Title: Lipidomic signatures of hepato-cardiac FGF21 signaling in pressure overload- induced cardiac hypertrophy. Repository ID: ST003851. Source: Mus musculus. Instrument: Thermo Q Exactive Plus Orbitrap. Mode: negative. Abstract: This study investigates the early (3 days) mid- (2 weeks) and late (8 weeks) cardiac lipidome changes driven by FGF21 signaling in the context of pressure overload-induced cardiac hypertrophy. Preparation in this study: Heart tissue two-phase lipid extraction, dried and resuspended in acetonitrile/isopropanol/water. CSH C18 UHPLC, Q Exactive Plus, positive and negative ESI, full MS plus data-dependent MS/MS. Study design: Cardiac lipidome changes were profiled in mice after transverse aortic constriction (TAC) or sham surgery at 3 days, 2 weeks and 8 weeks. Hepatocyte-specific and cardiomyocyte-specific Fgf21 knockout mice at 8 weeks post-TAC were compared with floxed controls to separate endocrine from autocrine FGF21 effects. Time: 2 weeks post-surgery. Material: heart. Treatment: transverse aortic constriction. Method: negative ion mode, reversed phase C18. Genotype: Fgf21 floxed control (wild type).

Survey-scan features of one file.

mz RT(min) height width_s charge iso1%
555.0287 5.71 6.9e4 10 - -
231.9312 5.73 1.3e5 37 - -
529.0308 5.73 9.3e4 85 - -
551.0335 5.73 9.3e4 103 - -
631.0412 5.73 7.2e4 14 - -
884.4403 5.74 2.7e5 7 1 52
934.4401 5.74 2.7e5 14 - -
764.5242 5.74 2.1e5 9 1 45
854.4957 5.74 1.6e5 14 1 73
495.0286 5.74 1.4e5 8 - -
585.0193 5.74 8.9e4 20 - -
609.0385 5.74 8.1e4 31 - -
531.0271 5.74 8.0e4 20 - -
399.0101 5.74 7.9e4 68 - -
182.9864 5.74 7.8e4 53 - -
563.0335 5.74 7.7e4 4 - -
559.0413 5.74 7.6e4 19 - -
591.0475 5.74 7.3e4 33 - -
449.0066 5.74 7.3e4 26 - -
535.0222 5.74 7.2e4 55 - -
561.0191 5.74 6.7e4 12 - -
827.5551 5.75 1.2e5 9 - -
381.0196 5.75 9.7e4 17 - -
481.0130 5.75 9.4e4 16 - -
621.0379 5.75 9.3e4 6 - -
463.0226 5.75 8.5e4 42 - -
317.0070 5.75 8.0e4 14 - -
756.4978 5.75 7.6e4 8 - -
489.0378 5.75 7.3e4 6 - -
691.0423 5.75 7.1e4 15 - -
348.9933 5.75 6.9e4 15 - -
639.0293 5.75 6.7e4 21 - -
671.0551 5.75 6.6e4 4 - -
595.0229 5.75 6.6e4 22 - -
790.5032 5.76 1.7e5 20 1 57
367.0040 5.76 8.4e4 22 - -
235.0030 5.76 8.4e4 6 - -
507.0282 5.76 8.4e4 50 - -
277.0107 5.76 7.8e4 9 - -
531.0096 5.76 7.2e4 22 - -
563.0159 5.76 7.2e4 35 - -
559.0215 5.76 6.9e4 27 - -
681.0391 5.76 6.6e4 8 - -
577.0320 5.77 1.2e5 7 - -
367.0038 5.77 1.0e5 16 - -
477.0380 5.77 9.7e4 13 - -
932.4000 5.77 9.3e4 8 - -
413.0261 5.77 8.8e4 11 - -
835.5310 5.77 8.7e4 9 - -
285.0005 5.77 7.9e4 10 - -
605.0266 5.77 7.2e4 6 - -
619.0417 5.77 6.9e4 15 - -
375.0091 5.77 6.9e4 26 - -
533.0062 5.77 6.6e4 24 - -
999.4911 5.79 1.2e5 10 1 73
339.0087 5.79 1.2e5 119 - -
445.0320 5.79 1.0e5 16 - -
627.0290 5.79 8.3e4 57 - -
947.4575 5.79 8.2e4 9 - -
435.0276 5.79 8.0e4 20 - -
523.0236 5.79 7.7e4 5 - -
491.0535 5.79 7.4e4 5 - -
267.0099 5.80 1.1e5 11 - -
319.0025 5.80 9.4e4 18 - -
212.9972 5.80 9.1e4 7 - -
289.0118 5.80 7.7e4 29 - -
665.0438 5.80 7.7e4 6 - -
334.9976 5.80 6.9e4 15 - -
525.0555 5.80 6.8e4 3 - -
744.4983 5.81 2.3e5 10 - -
964.5384 5.81 1.2e5 9 - -
485.0248 5.81 8.9e4 27 - -
471.0088 5.81 8.2e4 45 - -
581.0244 5.81 7.6e4 63 - -
230.9879 5.81 7.5e4 3 - -
836.4179 5.81 7.5e4 7 - -
573.0373 5.81 7.0e4 53 - -
539.0349 5.81 6.8e4 74 - -
629.0251 5.81 6.6e4 24 - -
795.5186 5.82 1.6e5 10 1 50
245.0040 5.82 9.0e4 8 - -
385.0114 5.82 8.3e4 15 - -
171.0188 5.82 7.0e4 43 - -
527.0351 5.82 6.8e4 16 - -
998.4921 5.83 6.7e4 11 - -
214.9930 5.84 1.2e5 60 - -
421.0122 5.84 8.3e4 63 - -
759.5665 5.84 8.1e4 8 - -
885.4219 5.84 7.1e4 6 - -
686.4774 5.85 2.6e5 8 1 42
803.5551 5.85 1.7e5 17 - -
192.9884 5.85 1.2e5 96 - -
925.4093 5.85 9.6e4 5 - -
593.0435 5.85 9.5e4 23 - -
653.0446 5.85 7.9e4 31 - -
567.0283 5.85 7.7e4 48 - -
730.4828 5.86 1.0e5 9 - -
230.9878 5.86 9.7e4 5 - -
949.4754 5.86 9.2e4 10 - -
868.5716 5.86 8.0e4 10 - -
185.0021 5.86 7.8e4 104 - -
834.5666 5.88 3.4e5 15 1 62
351.0090 5.88 1.5e5 110 - -
212.9971 5.88 9.9e4 3 - -
778.5696 5.89 2.7e5 7 1 43
401.0424 5.89 7.7e4 60 - -
355.0202 5.90 1.6e5 36 - -
159.9775 5.90 1.5e5 36 - -
215.8453 5.90 8.5e4 5 - -
621.0379 5.90 6.5e4 31 - -
258.9008 5.91 1.7e5 5 - -
268.9857 5.91 7.9e4 54 - -
892.5475 5.92 1.7e5 5 1 61
230.9880 5.92 8.7e4 10 - -
782.5353 5.92 8.6e4 7 - -
623.0345 5.92 6.9e4 57 - -
607.0594 5.92 6.7e4 44 - -
218.9880 5.93 1.4e5 17 - -
465.0180 5.93 1.2e5 23 - -
202.9929 5.93 1.1e5 42 - -
848.4269 5.93 9.3e4 4 - -
245.0040 5.93 7.5e4 7 - -
358.9957 5.93 6.9e4 9 - -
220.8867 5.94 2.7e5 4 - -
222.8839 5.94 1.7e5 4 - -
371.0151 5.94 8.8e4 6 - -
379.0037 5.94 7.2e4 5 - -
433.0486 5.94 7.2e4 23 - -
187.1060 5.94 7.0e4 31 - -
499.0213 5.94 6.6e4 17 - -
222.9994 5.95 1.4e5 143 - -
262.9950 5.95 1.2e5 21 - -
784.5139 5.95 1.2e5 12 1 46
356.9995 5.95 9.0e4 138 - -
335.0142 5.95 8.3e4 18 - -
849.5482 5.95 8.2e4 12 - -
195.0065 5.95 8.0e4 32 - -
252.9905 5.95 7.7e4 38 - -
575.0529 5.95 7.5e4 28 - -
449.0238 5.95 7.2e4 30 - -
409.0310 5.95 6.8e4 17 - -
467.0145 5.95 6.6e4 43 - -
867.4114 5.96 7.0e4 9 - -
245.0040 5.97 8.4e4 10 - -
459.0279 5.97 7.7e4 16 - -
224.9979 5.97 7.6e4 88 - -
173.0020 5.97 7.6e4 97 - -
319.0390 5.97 7.5e4 23 - -
365.0050 5.97 6.6e4 12 - -
291.0074 5.98 1.4e5 42 - -
217.0087 5.98 9.2e4 26 - -
511.0400 5.98 8.7e4 71 - -
247.0198 5.98 7.4e4 19 - -
703.0419 5.98 7.2e4 32 - -
605.0437 5.98 7.0e4 50 - -
790.5395 6.00 2.5e5 10 1 62
276.9916 6.00 8.8e4 36 - -
545.0424 6.00 7.6e4 7 - -
271.0012 6.00 7.1e4 26 - -
563.0335 6.00 6.8e4 16 - -
762.5292 6.01 1.2e5 12 - -
337.0298 6.01 1.2e5 40 - -
509.0245 6.01 1.0e5 6 - -
895.5524 6.01 9.2e4 12 - -
625.0498 6.01 9.0e4 55 - -
657.0564 6.01 8.3e4 37 - -
761.5245 6.01 7.8e4 5 - -
547.0581 6.01 7.8e4 26 - -
619.0216 6.01 7.6e4 19 - -
269.0055 6.01 7.5e4 35 - -
549.0374 6.01 6.6e4 30 - -
241.0102 6.02 1.8e5 33 - -
816.5337 6.02 1.2e5 12 1 65
453.0182 6.02 8.1e4 21 - -
467.0339 6.02 7.9e4 31 - -
417.0370 6.02 7.6e4 28 - -
158.8918 6.02 7.5e4 12 - -
377.0250 6.02 7.2e4 28 - -
665.0437 6.02 7.2e4 11 - -
449.0433 6.02 6.7e4 7 - -
435.0078 6.02 6.6e4 29 - -
503.0154 6.02 6.6e4 16 - -
629.0616 6.02 6.5e4 27 - -
974.4919 6.03 2.8e5 13 - -
940.5380 6.03 2.5e5 10 1 57
505.0118 6.03 9.7e4 30 - -
485.0054 6.03 8.5e4 5 - -
212.9972 6.03 8.4e4 5 - -
843.5514 6.03 8.0e4 8 1 68
269.0020 6.03 7.9e4 11 - -
208.9835 6.03 7.2e4 83 - -
525.0191 6.03 6.9e4 65 - -
513.0190 6.03 6.8e4 9 - -
641.0620 6.03 6.5e4 10 - -
511.0210 6.03 6.5e4 32 - -
894.5493 6.05 1.9e5 9 - -
259.0010 6.05 1.7e5 41 - -
201.9399 6.05 9.0e4 24 - -
693.0376 6.05 8.7e4 8 - -
561.0370 6.05 8.7e4 52 - -
